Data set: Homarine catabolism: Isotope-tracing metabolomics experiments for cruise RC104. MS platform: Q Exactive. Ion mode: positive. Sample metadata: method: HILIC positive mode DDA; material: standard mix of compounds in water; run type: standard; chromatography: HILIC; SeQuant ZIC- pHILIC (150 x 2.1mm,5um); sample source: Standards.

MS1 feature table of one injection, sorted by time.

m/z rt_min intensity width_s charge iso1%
244.0236 20.97 6.4e3 8 - -
199.9628 20.97 6.2e3 14 - -
87.0870 20.97 6.0e3 48 - -
219.9827 21.00 2.3e4 300 - -
200.9968 21.00 1.1e4 122 - -
98.0798 21.00 8.3e3 105 - -
222.1124 21.00 7.7e3 10 - -
162.1276 21.00 6.6e3 25 - -
224.9412 21.00 6.1e3 20 - -
226.1800 21.02 9.0e3 125 - -
123.0317 21.04 1.7e4 66 - -
142.0054 21.04 1.3e4 24 - -
74.0930 21.04 9.8e3 69 - -
105.0743 21.04 7.4e3 51 - -
256.9755 21.04 7.2e3 27 - -
151.0964 21.04 7.0e3 6 - -
228.2321 21.07 8.1e3 94 - -
199.9802 21.07 6.7e3 15 - -
128.0707 21.07 5.9e3 32 - -
234.1851 21.07 5.8e3 14 - -
198.0092 21.09 2.0e4 13 - -
392.2873 21.09 7.7e3 15 - -
88.0892 21.11 1.1e4 28 - -
196.9753 21.11 1.1e4 66 - -
222.0240 21.11 9.2e3 87 - -
243.2066 21.11 7.3e3 24 - -
179.9903 21.14 1.1e4 77 - -
290.2686 21.14 8.0e3 27 - -
99.9710 21.14 7.3e3 18 - -
149.0597 21.14 7.2e3 33 - -
87.0973 21.14 5.7e3 29 - -
214.1095 21.16 1.3e4 31 - -
122.9699 21.16 1.1e4 28 - -
317.9532 21.16 9.8e3 126 - -
74.1011 21.16 9.1e3 65 - -
72.0855 21.16 8.3e3 25 - -
102.0665 21.16 7.6e3 21 - -
170.9253 21.16 7.3e3 34 - -
214.9359 21.16 6.9e3 137 - -
113.1152 21.16 6.8e3 24 - -
165.0509 21.16 6.6e3 18 - -
321.9008 21.16 6.5e3 13 - -
289.0095 21.18 1.0e4 187 - -
174.1237 21.18 8.8e3 25 - -
270.0110 21.18 6.7e3 31 - -
179.0103 21.18 6.6e3 15 - -
202.9179 21.21 1.1e4 171 - -
102.5359 21.21 9.6e3 117 - -
300.9654 21.21 6.9e3 18 - -
159.0614 21.21 6.9e3 51 - -
202.0309 21.21 5.9e3 11 - -
159.1127 21.23 6.1e3 17 - -
168.1229 21.25 6.1e3 35 - -
182.9660 21.28 8.8e3 59 - -
303.9524 21.28 8.4e3 30 - -
220.9899 21.28 7.2e3 32 - -
196.9668 21.28 6.7e3 16 - -
403.9375 21.30 1.2e4 326 - -
273.9396 21.30 8.9e3 17 3 83
101.0794 21.30 7.0e3 19 - -
181.1626 21.30 6.6e3 13 - -
60.0645 21.30 6.5e3 8 - -
165.0640 21.32 2.5e4 102 - -
436.3419 21.32 1.2e4 39 - -
100.0509 21.32 1.0e4 59 - -
392.2873 21.32 9.3e3 13 - -
150.0267 21.32 8.3e3 73 - -
172.1524 21.32 7.2e3 29 - -
184.1808 21.32 7.1e3 20 - -
141.1134 21.35 6.5e3 21 - -
140.1263 21.35 6.3e3 11 - -
147.0916 21.37 1.1e4 62 - -
226.1588 21.39 7.8e3 52 - -
437.9963 21.39 6.7e3 45 - -
198.0092 21.42 1.7e4 10 - -
142.0041 21.42 1.0e4 101 - -
73.0785 21.42 9.6e3 48 - -
375.9426 21.42 9.3e3 11 - -
142.1226 21.42 8.4e3 21 - -
384.4026 21.42 7.2e3 28 - -
200.9595 21.42 5.9e3 9 - -
181.9388 21.44 1.5e4 21 - -
202.0309 21.44 8.1e3 21 - -
222.9654 21.44 6.8e3 17 - -
89.0602 21.44 6.4e3 38 - -
156.9454 21.44 5.8e3 8 - -
258.9286 21.46 9.7e3 91 - -
184.0292 21.46 7.0e3 46 - -
303.9589 21.46 6.3e3 8 - -
285.2000 21.46 5.7e3 10 - -
156.9826 21.49 1.7e4 96 - -
138.0274 21.49 7.1e3 11 - -
228.9510 21.49 6.2e3 10 - -
236.8970 21.51 1.0e4 92 - -
256.2634 21.51 6.4e3 18 - -
128.1071 21.51 6.0e3 11 - -
307.9561 21.54 7.8e3 39 - -
162.1277 21.54 7.5e3 25 - -
149.0597 21.54 7.4e3 13 - -
243.2066 21.54 6.9e3 16 - -
198.0094 21.56 2.1e4 25 - -
281.9705 21.56 1.7e4 312 - -
136.9462 21.56 7.2e3 13 - -
181.9943 21.56 6.1e3 11 - -
279.1589 21.58 1.2e4 108 - -
183.0783 21.58 5.8e3 13 - -
88.0891 21.60 9.6e3 17 - -
252.1439 21.60 6.9e3 11 - -
222.0240 21.60 6.8e3 44 - -
187.9447 21.60 6.6e3 10 - -
112.0888 21.60 6.2e3 15 - -
361.9191 21.62 8.0e3 28 - -
128.0708 21.65 6.2e3 10 - -
213.2827 21.65 6.0e3 18 - -
214.2543 21.67 1.2e4 14 - -
123.1121 21.67 1.2e4 10 - -
72.1135 21.67 8.7e3 10 - -
146.0368 21.67 7.6e3 20 - -
327.9435 21.67 7.3e3 52 - -
303.9525 21.67 7.0e3 39 - -
165.0639 21.70 1.6e4 27 - -
333.9306 21.70 9.9e3 59 - -
223.0208 21.70 9.3e3 44 - -
390.9393 21.70 8.6e3 63 - -
101.0349 21.70 8.3e3 114 - -
96.0561 21.70 7.7e3 46 - -
102.0665 21.70 7.1e3 29 - -
221.9867 21.72 7.9e3 68 - -
184.1809 21.72 7.7e3 17 - -
174.1237 21.72 7.4e3 38 - -
220.9900 21.72 6.7e3 10 - -
290.2687 21.75 8.3e3 65 - -
213.9245 21.75 8.2e3 18 - -
229.9498 21.75 8.2e3 69 - -
72.0492 21.75 6.5e3 16 - -
74.0635 21.75 6.4e3 17 - -
156.9454 21.75 6.2e3 21 - -
305.9357 21.75 6.0e3 24 - -
225.9840 21.75 5.9e3 17 - -
88.0890 21.79 1.1e4 5 - -
142.0054 21.79 1.0e4 19 - -
178.1226 21.79 9.6e3 41 - -
98.9846 21.79 9.4e3 27 - -
151.1311 21.79 7.5e3 59 - -
224.9873 21.79 6.0e3 10 - -
98.0604 21.79 5.8e3 17 - -
122.9696 21.81 1.2e4 33 - -
182.1651 21.81 5.9e3 15 - -
99.9710 21.84 8.4e3 13 - -
104.1073 21.86 7.6e3 53 - -
146.0368 21.86 7.5e3 11 - -
176.9800 21.86 7.0e3 25 - -
83.5364 21.86 6.8e3 22 - -
76.0763 21.86 6.7e3 10 - -
110.0603 21.86 6.1e3 20 - -
303.9588 21.88 7.6e3 32 - -
182.9660 21.88 7.5e3 15 - -
125.1074 21.91 1.0e4 96 - -
105.0702 21.91 9.2e3 33 - -
90.1112 21.91 5.8e3 28 - -
149.1172 21.91 5.7e3 14 - -
158.1539 21.93 9.5e3 187 - -
211.9518 21.93 7.2e3 22 - -
437.9963 21.93 7.0e3 23 - -
172.1161 21.93 6.7e3 13 - -
136.9462 21.96 7.7e3 46 - -
104.9081 21.96 6.8e3 31 - -
140.1263 21.98 7.9e3 59 - -
318.9874 21.98 7.8e3 26 - -
300.9653 21.98 7.3e3 33 - -
213.9248 22.00 7.1e3 11 - -
268.1541 22.00 6.7e3 17 - -
317.0779 22.00 6.2e3 7 - -
214.2550 22.00 6.1e3 10 - -
214.9009 22.00 6.1e3 11 - -
139.0502 22.00 5.9e3 18 - -
115.0756 22.00 5.8e3 8 - -
220.9900 22.00 5.7e3 11 - -
345.9416 22.02 8.3e3 81 - -
378.9546 22.02 7.6e3 71 - -
73.0782 22.02 7.5e3 8 - -
307.9561 22.02 7.4e3 28 - -
89.0602 22.02 6.9e3 14 - -
256.2633 22.02 6.3e3 27 - -
232.1145 22.02 6.3e3 15 - -
243.2066 22.02 6.2e3 23 - -
122.9699 22.05 1.0e4 18 - -
139.0293 22.05 8.4e3 56 - -
173.0169 22.05 6.5e3 11 - -
226.9364 22.05 6.5e3 69 - -
108.0562 22.05 6.1e3 20 - -
88.0892 22.07 1.2e4 22 - -
201.9936 22.07 1.2e4 64 - -
100.0509 22.07 7.9e3 58 - -
138.0274 22.07 7.8e3 25 - -
375.9426 22.07 6.7e3 33 - -
142.9963 22.09 7.2e3 12 - -
434.9294 22.09 6.6e3 24 - -
198.0092 22.12 2.1e4 26 - -
163.0753 22.12 9.3e3 147 - -
